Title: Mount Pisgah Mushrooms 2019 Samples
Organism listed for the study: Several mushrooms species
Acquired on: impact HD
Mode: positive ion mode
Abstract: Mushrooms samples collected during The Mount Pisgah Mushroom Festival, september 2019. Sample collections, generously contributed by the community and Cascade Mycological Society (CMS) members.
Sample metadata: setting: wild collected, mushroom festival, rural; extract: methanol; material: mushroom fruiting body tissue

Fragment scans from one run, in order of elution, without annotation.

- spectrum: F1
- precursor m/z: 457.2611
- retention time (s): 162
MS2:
70.0342=606  86.0679=999  110.0452=687  116.0462=552  120.0564=701  129.0785=610
136.0513=362  155.0621=357  162.0545=393  169.1131=539  183.0941=326  183.1301=841
185.1457=420  197.1094=512  201.1060=665  213.1063=338  215.1219=629  229.1391=458

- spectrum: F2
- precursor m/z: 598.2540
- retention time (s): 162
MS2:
86.0678=440  120.0564=298  129.0789=216  171.0931=250  182.0251=395  249.1081=560
256.0794=197  263.0564=494  286.1280=999  313.1110=592  320.0812=579  341.1724=176
364.1435=289  403.1552=256  421.1667=327  433.1681=260  534.2522=336  598.2548=434

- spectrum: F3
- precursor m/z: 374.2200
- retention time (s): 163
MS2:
70.0346=186  84.0162=273  84.0521=150  86.0680=999  102.0280=195  110.0458=461
116.0462=198  120.0572=340  129.0418=324  129.0787=423  132.0789=284  136.0532=295
141.0801=163  143.0965=122  159.0708=315  197.1105=470  215.1226=741  297.1143=121

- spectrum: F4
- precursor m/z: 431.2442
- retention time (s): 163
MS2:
70.0346=262  86.0682=999  110.0458=257  116.0458=293  120.0558=329  129.0790=353
132.0783=332  143.0961=275  159.0558=363  169.1135=258  171.0933=358  173.1089=739
187.0524=232  201.1057=612  215.1227=265  227.1091=822  229.1029=236  243.1199=269

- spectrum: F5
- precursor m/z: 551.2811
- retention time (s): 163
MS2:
70.0343=460  86.0683=658  116.0459=370  120.0562=978  129.0784=696  136.0523=694
143.0950=390  155.0599=337  171.0925=715  173.1097=587  197.1106=352  201.1052=999
213.1068=506  215.1222=397  263.1251=339  279.1210=750  397.2396=380  549.3008=324

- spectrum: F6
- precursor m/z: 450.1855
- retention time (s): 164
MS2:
84.0159=98  99.0285=350  120.0566=106  127.0270=118  130.0264=721  131.0253=84
145.0387=999  153.0448=235  177.0136=725  177.9980=194  181.0415=191  195.0253=236
199.0542=460  231.0284=89  256.0789=125  274.0904=91  288.0532=99  306.0649=106

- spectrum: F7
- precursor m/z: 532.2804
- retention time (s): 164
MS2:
70.0344=441  86.0679=771  116.0452=328  120.0564=510  129.0787=712  136.0524=691
143.0961=846  159.0693=313  169.0779=491  171.0931=668  185.1465=457  186.1053=664
187.1264=357  201.1062=695  213.1437=419  233.1133=999  261.1110=412  532.2725=467

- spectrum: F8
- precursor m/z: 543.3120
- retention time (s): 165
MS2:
70.0349=400  86.0683=782  110.0461=425  120.0563=316  129.0790=635  143.0954=396
157.1134=416  169.1141=728  183.1297=552  197.1107=677  200.1221=999  201.1056=570
203.0853=467  211.1285=287  228.1178=672  229.1051=394  229.1385=331  541.3301=360

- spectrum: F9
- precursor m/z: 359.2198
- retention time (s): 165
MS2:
70.0342=250  84.0529=288  86.0679=999  110.0451=383  116.0452=427  120.0563=663
129.0787=607  132.0581=275  141.0792=512  143.0947=164  155.0969=272  166.0663=290
169.1139=243  183.0939=332  200.1208=320  201.1058=700  212.0763=258  228.1187=169

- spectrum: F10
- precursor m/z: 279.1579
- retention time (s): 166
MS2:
86.0681=171  103.0280=100  120.0563=999  121.0599=78  166.0663=44

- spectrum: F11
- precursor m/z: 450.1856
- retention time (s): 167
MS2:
84.0161=130  86.0681=95  99.0284=502  120.0563=167  127.0265=132  130.0265=999
131.0241=134  145.0387=978  153.0444=327  177.0135=898  177.9982=225  181.0419=180
195.0257=248  199.0539=467  231.0275=96  256.0796=86  288.0543=137  306.0637=82

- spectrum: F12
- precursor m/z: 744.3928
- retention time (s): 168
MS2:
116.0456=573  129.0781=338  169.1143=365  187.0888=970  197.1107=524  201.1060=340
213.1074=418  229.1030=316  229.1396=336  244.0772=470  268.1527=925  310.1650=732
383.2212=496  415.2103=406  687.3615=304  741.4042=509  742.3864=805  744.3840=999

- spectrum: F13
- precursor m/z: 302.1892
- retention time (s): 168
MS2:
70.0339=75  84.0527=95  86.0681=999  110.0474=96  116.0459=122  120.0564=204
129.0785=255  132.0797=128  136.0517=87  143.0952=810  164.0878=66  170.0385=75
228.0844=126  238.1663=171  253.1543=140  254.1526=70  256.1757=309  300.1107=91

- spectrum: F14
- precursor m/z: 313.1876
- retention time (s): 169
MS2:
70.0350=38  84.0142=41  84.0524=39  86.0681=160  110.0448=72  120.0561=47
132.0788=40  157.1131=56  311.1713=999  313.1875=603

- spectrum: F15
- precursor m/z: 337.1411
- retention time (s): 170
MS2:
86.0675=105  93.0421=50  105.0431=62  110.0092=63  120.0571=147  121.0766=59
129.0788=88  135.9918=131  149.0732=41  153.0191=999  154.0066=49  154.0208=68
166.0656=45  197.0866=41  258.1091=40  319.1292=241  320.1341=48  337.1407=86

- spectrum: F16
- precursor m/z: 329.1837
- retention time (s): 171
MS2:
70.0352=29  84.0524=30  86.0683=56  110.0459=21  120.0565=25  129.0784=75
136.0518=28  141.0429=17  201.1057=16  226.1387=29  260.1805=24  311.1722=487
312.1745=58  327.1672=117  329.1836=999

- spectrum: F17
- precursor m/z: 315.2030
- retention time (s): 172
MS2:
70.0353=49  84.0166=36  84.0515=33  86.0680=88  93.0419=41  103.0275=88
110.0449=52  120.0565=999  121.0597=79  129.0786=49  132.0574=51  144.0584=38
146.0369=31  159.0707=74  166.0659=53  188.0521=35  313.1868=118  315.2042=526

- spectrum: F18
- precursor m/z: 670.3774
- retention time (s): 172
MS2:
70.0346=183  86.0681=288  129.0779=143  136.0523=143  141.0793=135  169.0776=999
183.1306=153  201.1060=156  211.1269=144  215.1233=179  229.1387=160  268.1524=626
383.2207=282  424.2156=160  456.2385=133  537.2988=158  555.3112=190  667.3293=166

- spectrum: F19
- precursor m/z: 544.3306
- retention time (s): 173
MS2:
70.0350=362  86.0686=883  116.0457=377  120.0562=573  129.0789=402  155.0599=286
169.1126=360  171.0929=290  183.1306=394  185.1097=584  185.1463=974  187.0886=315
197.1099=297  201.1062=576  211.1275=317  213.1436=999  229.1393=392  259.1151=439

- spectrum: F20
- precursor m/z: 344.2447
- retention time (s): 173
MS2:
70.0346=110  72.0507=216  84.0520=58  86.0682=999  87.0709=59  110.0462=64
116.0451=63  120.0556=98  129.0788=111  132.0789=89  169.9802=73  183.0949=116
183.1299=73  185.1461=584  186.1500=48  213.1434=68  229.1379=92  231.1554=101

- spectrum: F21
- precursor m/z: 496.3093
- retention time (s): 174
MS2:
70.0346=191  86.0678=140  110.0463=70  116.0458=259  120.0561=144  129.0788=89
136.0536=70  143.0957=220  169.1143=72  171.0934=140  183.1306=999  184.1342=120
197.1102=82  211.1277=627  212.1306=84  229.1384=130  268.1527=124  326.1971=150

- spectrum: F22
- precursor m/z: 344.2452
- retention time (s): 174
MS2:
70.0337=106  72.0509=196  84.0517=111  86.0680=999  110.0451=81  116.0469=58
120.0568=89  129.0787=77  132.0798=92  169.9807=270  171.9766=66  183.0945=232
183.1291=70  185.1458=422  199.1617=101  245.1741=84  262.0113=87  326.0329=81

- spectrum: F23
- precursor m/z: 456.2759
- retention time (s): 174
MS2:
86.0682=999  110.0466=199  116.0460=486  120.0566=406  129.0792=313  136.0516=150
155.0956=147  183.0941=324  183.1309=218  185.1463=215  186.0868=226  186.1038=141
187.0892=171  200.1223=938  201.1061=631  228.1184=614  229.1037=321  229.1371=292

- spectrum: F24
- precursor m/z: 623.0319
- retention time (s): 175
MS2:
86.0682=91  120.0570=81  129.0784=60  136.0530=51  289.9319=53  331.9441=91
351.9523=53  393.9641=141  413.9705=107  415.9684=98  455.9829=155  475.9901=157
477.9859=286  540.0040=755  541.0080=87  558.0141=270  621.3563=49  623.0316=999

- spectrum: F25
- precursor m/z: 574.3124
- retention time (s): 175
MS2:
86.0681=352  120.0566=198  129.0786=213  162.0551=270  185.1097=213  197.1108=166
201.1071=265  215.1230=367  229.1035=242  229.1395=241  243.1217=164  259.1155=581
300.1455=166  314.1622=173  327.1674=999  328.1723=240  482.3047=159  574.3114=183

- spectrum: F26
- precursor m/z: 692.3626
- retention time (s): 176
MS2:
86.0681=211  120.0563=211  129.0782=173  136.0525=256  183.1304=244  187.0900=173
197.1120=202  201.1071=178  211.1282=201  229.1043=230  233.1136=664  246.1304=271
261.1099=512  375.1578=445  376.1430=258  506.2574=999  507.2622=363  692.3710=154

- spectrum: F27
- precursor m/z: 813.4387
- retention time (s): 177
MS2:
169.0769=426  240.1566=143  259.1154=999  260.1187=162  268.1530=480  270.1323=118
355.1892=121  358.1890=105  424.2134=237  442.2243=222  456.2404=207  526.2841=188
527.3106=121  537.2999=440  538.2986=116  555.3129=501  556.3157=190  813.4342=112

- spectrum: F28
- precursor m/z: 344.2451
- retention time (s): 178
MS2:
70.0350=133  72.0506=193  86.0680=999  95.0331=79  95.0583=78  110.0459=147
120.0560=290  129.0784=306  130.0419=96  132.0785=142  149.0865=78  172.1149=93
183.1318=101  185.1463=519  197.0907=77  201.1047=144  221.0645=101  231.1534=85

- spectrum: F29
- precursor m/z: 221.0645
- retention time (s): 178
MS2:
91.0262=368  103.0271=146  104.0352=427  105.0426=154  115.0298=444  116.0371=109
117.0456=271  119.0602=225  128.0384=151  129.0438=139  131.0259=251  132.0333=667
145.0432=902  146.0492=113  147.0591=255  175.0556=999  176.0596=109  221.0657=358

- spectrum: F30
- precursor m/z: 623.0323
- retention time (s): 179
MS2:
70.0344=53  86.0684=74  120.0564=92  169.1143=52  201.1047=51  331.9446=79
351.9505=52  393.9635=151  413.9709=107  415.9670=93  455.9835=141  475.9897=179
477.9853=334  540.0043=849  541.0077=85  558.0158=264  621.3578=90  623.0319=999

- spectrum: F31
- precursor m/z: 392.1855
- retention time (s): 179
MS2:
70.0339=62  86.0679=244  110.0448=73  120.0564=577  129.0785=88  132.0789=98
136.0524=62  141.0800=92  143.0954=96  156.0811=103  159.0699=51  177.0834=255
183.0925=56  183.1299=51  201.1063=420  205.0815=50  260.1377=999  261.1401=236

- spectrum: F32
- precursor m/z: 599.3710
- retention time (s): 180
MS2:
70.0355=408  86.0679=999  120.0569=495  129.0782=534  136.0512=485  143.0948=438
171.0928=776  197.1110=458  201.1057=639  211.1300=389  213.1060=403  215.1235=680
229.1401=398  243.1206=562  311.1740=844  327.1696=444  367.2269=693  596.3234=809

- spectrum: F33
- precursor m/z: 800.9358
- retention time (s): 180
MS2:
70.0351=58  169.0777=60  169.1145=59  197.1096=63  229.1396=999  230.1431=141
244.0786=81  268.1523=87  300.1809=167  415.2116=54  442.2337=52  496.3110=95
602.3067=43  651.3426=41  798.3845=101  798.4525=45  799.4031=53  800.9320=81

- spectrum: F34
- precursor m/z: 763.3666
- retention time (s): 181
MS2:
86.0685=169  120.0570=138  159.0589=130  159.0679=141  169.1145=152  197.1108=137
201.1068=156  213.0702=368  215.1242=144  273.1079=909  320.1501=152  328.1514=176
358.2000=216  378.1585=999  379.1625=181  386.1951=224  760.4021=129  763.3668=280

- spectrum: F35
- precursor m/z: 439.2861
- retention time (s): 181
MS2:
70.0338=190  86.0680=469  110.0456=215  115.9919=132  116.0461=323  120.0563=289
129.0790=131  156.0572=133  162.0020=249  183.1307=999  185.1459=428  197.1103=141
199.1635=142  211.1277=682  212.1299=133  213.1431=314  229.1391=412  324.2186=105

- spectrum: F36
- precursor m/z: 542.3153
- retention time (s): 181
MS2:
70.0348=287  86.0684=547  116.0461=252  120.0564=338  129.0781=287  157.1134=262
183.1301=358  185.1470=239  199.0903=333  199.1639=237  201.1053=406  211.1266=275
227.0869=409  229.1387=338  243.1200=352  311.1724=999  312.1754=250  358.1900=478

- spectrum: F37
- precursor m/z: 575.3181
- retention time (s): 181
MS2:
86.0679=459  102.0284=279  120.0570=300  129.0793=172  143.0956=868  144.0440=212
162.0557=682  169.0774=251  171.0934=999  173.1082=218  201.1058=344  215.1237=305
235.1543=394  253.1653=211  263.1255=175  275.1463=350  300.1440=598  311.1709=312

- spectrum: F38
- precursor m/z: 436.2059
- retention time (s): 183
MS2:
70.0342=70  86.0680=169  110.0455=89  111.0917=81  115.9915=223  116.0460=130
120.0562=222  121.0586=60  129.0783=166  130.0264=69  136.0523=60  143.9898=232
162.0016=999  183.1304=133  187.0962=372  229.1374=77  290.1294=111  361.1721=94

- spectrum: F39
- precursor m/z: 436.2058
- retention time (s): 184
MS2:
70.0348=41  86.0684=51  111.0908=79  115.9916=228  120.0567=93  129.0781=38
130.0268=40  136.0523=36  142.0102=41  143.9897=219  159.0699=57  162.0016=999
163.0039=48  163.9975=54  187.0968=376  188.0998=48  290.1302=99  361.1703=79

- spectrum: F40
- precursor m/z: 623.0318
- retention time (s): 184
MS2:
86.0686=69  120.0564=67  136.0526=56  289.9325=52  331.9435=99  351.9521=72
353.9457=51  393.9651=183  413.9692=105  415.9671=118  455.9824=139  475.9898=188
477.9857=343  512.2299=70  540.0044=885  541.0061=79  558.0159=263  623.0319=999

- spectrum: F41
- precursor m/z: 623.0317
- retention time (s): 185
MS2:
86.0679=75  120.0566=75  201.1048=59  289.9326=50  331.9444=102  351.9512=86
393.9638=183  413.9704=119  415.9659=118  455.9846=156  457.9778=70  475.9893=199
477.9855=347  478.9820=52  540.0043=936  541.0092=86  558.0144=292  623.0322=999

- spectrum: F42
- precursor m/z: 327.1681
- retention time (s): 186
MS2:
70.0349=95  86.0674=90  91.0262=52  107.0604=64  116.0450=67  120.0560=90
129.0808=80  137.0369=95  144.0586=106  159.0954=58  165.0362=70  170.0406=60
185.0820=70  190.0701=53  307.1461=114  309.1537=60  325.1519=999  327.1657=819

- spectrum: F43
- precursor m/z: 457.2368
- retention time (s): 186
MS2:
70.0348=140  86.0682=378  116.0458=215  120.0555=271  129.0788=119  185.0240=237
187.1265=108  199.1635=240  201.1060=190  215.1224=115  227.1598=140  229.1387=179
293.1589=167  295.1770=999  296.1806=195  327.1238=178  455.2208=139  457.2365=611

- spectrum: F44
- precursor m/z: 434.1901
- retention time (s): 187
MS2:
75.9918=84  84.0158=44  99.0538=57  115.9915=51  127.0879=164  129.0424=41
130.0266=57  143.9895=50  159.0630=999  160.0663=101  161.0599=40  162.0016=240
179.0295=214  202.1087=161  233.0436=80  287.1303=210  288.1319=40  359.1547=85

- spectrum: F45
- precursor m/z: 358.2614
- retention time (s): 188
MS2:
84.0164=66  84.0528=79  86.0681=999  87.0710=63  103.0286=65  116.0464=61
120.0565=139  127.0086=62  129.0779=62  132.0793=101  136.0534=60  170.0398=77
190.1065=100  197.1094=71  199.1627=502  245.1709=117  338.1675=119  356.1800=230

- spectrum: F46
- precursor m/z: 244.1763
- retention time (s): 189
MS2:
86.0685=61  95.0575=76  114.1028=65  124.0878=32  128.1187=46  138.1046=49
142.1001=311  156.1173=198  170.1703=43  180.1558=68  198.1677=999  199.1696=109

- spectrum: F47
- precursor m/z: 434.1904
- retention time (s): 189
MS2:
72.0508=114  75.9915=109  86.0680=166  110.0452=114  120.0565=999  127.0881=122
129.0779=141  132.0789=135  143.0955=134  159.0634=857  160.0659=101  162.0018=161
179.0303=179  202.1092=130  219.1327=306  287.1283=222  302.1522=133  359.1546=128

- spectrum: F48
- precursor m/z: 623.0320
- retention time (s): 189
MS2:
86.0678=42  120.0560=45  289.9300=40  331.9453=68  351.9524=49  393.9640=137
413.9694=77  415.9665=100  455.9826=144  457.9779=46  475.9888=140  477.9869=320
540.0046=752  541.0066=81  558.0156=247  623.0317=999

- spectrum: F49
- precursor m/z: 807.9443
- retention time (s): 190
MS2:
70.0350=49  169.0780=57  197.1114=50  243.1563=999  244.0787=42  244.1595=142
268.1537=68  314.1978=163  492.2428=31  510.3280=60  565.3040=41  807.9483=36

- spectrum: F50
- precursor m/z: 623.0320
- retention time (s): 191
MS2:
197.1115=58  289.9316=52  328.2141=53  331.9431=82  343.2003=110  351.9524=60
353.9473=45  393.9644=163  413.9716=95  415.9648=111  455.9827=151  457.9794=58
475.9908=155  477.9864=285  540.0041=825  541.0056=74  558.0164=273  623.0317=999

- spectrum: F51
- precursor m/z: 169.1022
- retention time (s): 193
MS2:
65.0085=40  67.0239=205  72.0139=210  77.0089=88  79.0249=356  80.0308=45
81.0406=774  82.0447=46  83.0568=100  84.9324=54  89.0441=45  91.0269=138
93.0424=172  95.0586=999  105.0188=42  105.0408=56  123.0941=100  147.9849=35

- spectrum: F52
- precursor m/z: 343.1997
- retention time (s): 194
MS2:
86.0684=71  110.0452=111  120.0580=103  121.0766=102  128.0451=59  129.0802=48
152.0350=52  156.0582=50  159.0696=50  182.0397=46  198.1674=56  251.0645=57
281.0789=50  291.0643=52  309.0757=123  327.0916=53  341.1827=164  343.1999=999

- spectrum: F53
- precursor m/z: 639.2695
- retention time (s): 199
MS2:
86.0681=52  120.0552=59  136.0536=49  183.1313=52  197.1107=53  211.1275=87
229.1395=87  239.0444=274  257.0564=538  258.0609=51  263.1263=37  275.0680=759
276.0738=56  349.1471=84  436.2197=72  439.1591=999  440.1622=234  441.1631=57

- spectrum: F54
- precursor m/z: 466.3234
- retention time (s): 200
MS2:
95.0332=219  113.0457=299  251.1248=126  363.2563=999  364.2595=260  422.3319=673
423.3353=192

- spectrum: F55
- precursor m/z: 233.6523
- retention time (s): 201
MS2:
83.0574=73  93.0427=51  95.0329=246  95.0591=50  97.0123=122  107.0596=54
111.0542=40  121.0153=455  135.0936=44  139.0276=974  139.0894=60  140.0308=50
149.0853=90  154.1132=52  191.1373=84  198.1063=999  199.1100=87  208.1633=56

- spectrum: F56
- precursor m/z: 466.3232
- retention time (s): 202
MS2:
86.0674=41  95.0330=242  110.0460=47  111.0538=32  113.0459=322  120.0563=51
156.0546=41  251.1257=149  252.1287=37  363.2565=999  364.2603=242  379.2528=44
420.2805=43  422.3315=497  423.3344=175

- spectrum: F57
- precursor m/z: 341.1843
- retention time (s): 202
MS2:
86.0690=58  110.0459=107  119.0612=29  121.0393=34  126.1040=82  143.0624=35
149.0746=49  154.1380=44  171.0972=68  172.1133=136  173.1146=30  181.0354=29
185.0789=29  186.0888=39  198.1694=82  294.1582=31  339.1680=55  341.1845=999

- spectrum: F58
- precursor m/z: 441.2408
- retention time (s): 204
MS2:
185.0226=51  223.0480=46  241.0593=99  259.0711=229  277.0840=159  277.1654=105
279.1794=48  297.1915=87  326.1476=49  327.1386=101  345.1491=116  378.2674=55
379.2375=455  380.2413=141  423.2287=103  438.2941=43  439.2263=160  441.2410=999

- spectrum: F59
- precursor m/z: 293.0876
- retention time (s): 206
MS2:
105.0432=66  117.0333=32  120.0566=62  130.0415=153  132.0575=999  133.0611=115
150.0691=55  178.0666=57

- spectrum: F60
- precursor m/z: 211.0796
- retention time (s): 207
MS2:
91.0264=71  95.0213=58  107.0230=45  121.0041=106  123.0197=233  125.0355=70
135.0211=126  136.0289=130  137.0365=79  138.0443=35  151.0174=331  153.0331=96
165.0342=122  166.0418=199  167.0494=39  181.0307=999  182.0335=61  196.0554=299

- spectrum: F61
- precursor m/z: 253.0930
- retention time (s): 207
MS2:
121.0044=119  123.0199=48  127.0080=56  136.0289=74  137.0366=73  141.0473=116
151.0183=117  151.0532=51  152.0403=153  152.0607=43  153.0480=71  165.0338=52
166.0423=294  181.0309=761  195.0483=42  196.0554=999  197.0569=74  211.0800=277

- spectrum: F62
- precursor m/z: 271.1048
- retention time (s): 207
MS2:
105.0082=84  115.0292=64  121.0042=306  136.0288=67  141.0473=279  149.0023=108
151.0322=160  152.0405=328  153.0475=208  166.0421=173  169.0444=118  179.0339=47
181.0307=346  196.0553=999  197.0438=152  211.0797=471  225.0386=90  253.0469=280

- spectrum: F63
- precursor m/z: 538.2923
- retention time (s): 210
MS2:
110.0456=76  127.0091=95  145.0213=96  185.0788=68  245.0684=78  277.1236=67
281.1966=999  282.2002=153  378.2676=314  417.2154=190  433.2115=60  435.2249=107
437.2380=76  492.2853=83  494.3004=496  495.3027=163  496.3105=68  536.3671=71

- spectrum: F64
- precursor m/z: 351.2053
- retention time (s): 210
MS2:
107.0567=50  109.0751=87  110.0459=99  120.0527=45  127.0085=48  129.0806=49
131.0634=42  133.0786=96  147.0932=48  175.0929=47  177.1098=43  185.0242=54
186.0857=79  254.1555=47  287.1939=50  303.1893=58  333.1902=162  351.2057=999

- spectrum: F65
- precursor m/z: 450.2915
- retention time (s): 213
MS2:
81.0415=12  83.0568=42  95.0331=23  110.0458=274  111.0536=59  112.0605=21
139.0520=18  147.0952=11  156.0557=283  157.0636=75  175.0773=16  277.2028=21
386.2737=11  404.2846=303  405.2856=91  406.2974=47  407.2990=11  450.2911=999

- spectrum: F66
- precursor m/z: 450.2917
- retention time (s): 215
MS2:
83.0566=74  95.0332=50  105.0420=30  110.0457=362  111.0542=95  152.0345=39
156.0557=404  157.0628=112  161.1117=31  175.0777=41  199.0395=86  386.2743=36
389.2755=42  404.2854=399  405.2848=97  406.2987=88  448.2975=47  450.2905=999

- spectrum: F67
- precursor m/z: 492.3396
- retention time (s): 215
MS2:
83.0570=39  95.0328=127  111.0551=32  113.0461=383  120.0562=60  147.0942=32
157.0654=42  175.0773=39  251.1250=171  279.1807=66  389.2728=999  390.2772=318
391.2767=36  448.3471=667  449.3504=183  450.3550=37

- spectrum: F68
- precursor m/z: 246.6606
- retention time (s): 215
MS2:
83.0577=193  91.0268=103  93.0417=124  95.0333=390  97.0132=110  105.0443=128
119.0632=117  121.0157=523  121.0421=128  133.0768=108  135.0932=104  139.0276=969
160.0906=119  198.1064=999  198.1669=393  199.1729=123  202.1053=137  243.1727=144

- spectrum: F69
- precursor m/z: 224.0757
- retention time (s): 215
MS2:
91.0257=174  95.0593=127  98.9487=114  107.0587=151  108.0624=97  120.0637=152
121.0277=346  132.0206=402  135.0936=135  136.0154=112  136.0979=146  149.0250=999
150.0343=95  160.0169=695  164.0500=957  165.0542=115  192.0474=818  224.0762=642

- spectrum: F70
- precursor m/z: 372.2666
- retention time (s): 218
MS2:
98.0335=164  114.1027=52  182.1351=160  200.1470=999  201.1502=81

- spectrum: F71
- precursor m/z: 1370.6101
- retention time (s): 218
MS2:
86.0669=148  132.0786=999  203.1604=546  204.1664=125  395.1971=164  430.2329=105
435.1927=317  436.1950=179  529.2747=117  541.3116=123  542.3055=167  544.3082=840
545.2468=112  545.3129=329  546.3090=133  547.2907=129  863.3743=335  864.3870=239

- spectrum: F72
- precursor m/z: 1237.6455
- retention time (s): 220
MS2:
133.0782=33  147.0950=58  161.1121=35  203.1624=999  204.1658=166  221.1741=65
395.1998=137

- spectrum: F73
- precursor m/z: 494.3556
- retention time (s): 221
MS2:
95.0332=189  113.0457=280  251.1253=120  391.2887=999  392.2921=284  393.2948=30
450.3640=720  451.3675=233  452.3707=33

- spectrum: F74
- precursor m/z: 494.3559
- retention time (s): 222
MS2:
83.0567=31  95.0332=259  113.0458=361  215.0003=87  251.1252=142  391.2888=999
392.2919=279  393.2928=34  450.3639=699  451.3676=220  452.3695=31  475.1895=36
